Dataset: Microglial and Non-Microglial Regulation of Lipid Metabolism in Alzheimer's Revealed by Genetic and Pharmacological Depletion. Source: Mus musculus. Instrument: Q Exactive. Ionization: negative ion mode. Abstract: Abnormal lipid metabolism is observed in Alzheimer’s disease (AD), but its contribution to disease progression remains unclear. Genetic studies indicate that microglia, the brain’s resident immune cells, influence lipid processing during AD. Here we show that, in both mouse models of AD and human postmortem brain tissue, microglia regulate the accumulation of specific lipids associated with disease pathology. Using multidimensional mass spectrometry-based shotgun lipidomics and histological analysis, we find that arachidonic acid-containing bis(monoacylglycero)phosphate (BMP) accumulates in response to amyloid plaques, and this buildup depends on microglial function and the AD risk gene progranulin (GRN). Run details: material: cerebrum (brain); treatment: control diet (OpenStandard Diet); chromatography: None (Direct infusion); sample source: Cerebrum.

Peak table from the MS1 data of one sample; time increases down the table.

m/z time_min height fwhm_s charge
680.361 3.64 1.6e4 4 -
815.562 3.64 1.4e4 4 -
627.408 3.64 1.4e4 16 -
575.465 3.64 1.4e4 6 -
791.935 3.64 1.4e4 10 -
924.931 3.64 1.3e4 8 -
957.785 3.64 1.2e4 5 -
625.292 3.64 1.2e4 8 -
855.499 3.64 1.2e4 7 -
812.539 3.67 1.8e4 3 -
656.665 3.67 9.6e3 6 -
783.930 3.68 1.7e4 6 -
840.952 3.68 1.2e4 3 -
820.947 3.68 1.1e4 12 -
796.985 3.68 9.9e3 13 -
602.426 3.68 8.8e3 6 -
723.978 3.68 8.5e3 3 -
959.865 3.68 8.3e3 3 -
845.644 3.68 7.8e3 4 -
550.777 3.69 1.1e4 5 -
774.960 3.69 6.2e3 4 -
834.947 3.70 8.6e3 4 -
658.663 3.71 7.4e3 5 -
900.922 3.72 1.8e4 6 -
613.278 3.72 1.5e4 20 -
700.497 3.72 1.4e4 6 -
759.432 3.72 1.0e4 5 -
890.949 3.72 9.9e3 4 -
686.855 3.73 1.6e4 5 -
689.386 3.73 1.6e4 11 -
948.859 3.73 1.5e4 20 -
943.425 3.73 1.5e4 5 -
685.487 3.73 1.5e4 19 -
862.651 3.73 1.4e4 8 -
823.579 3.73 1.3e4 6 -
769.390 3.73 1.2e4 5 -
560.805 3.73 1.1e4 3 -
835.623 3.73 8.8e3 5 -
712.438 3.73 8.4e3 4 -
722.511 3.74 2.4e4 8 1
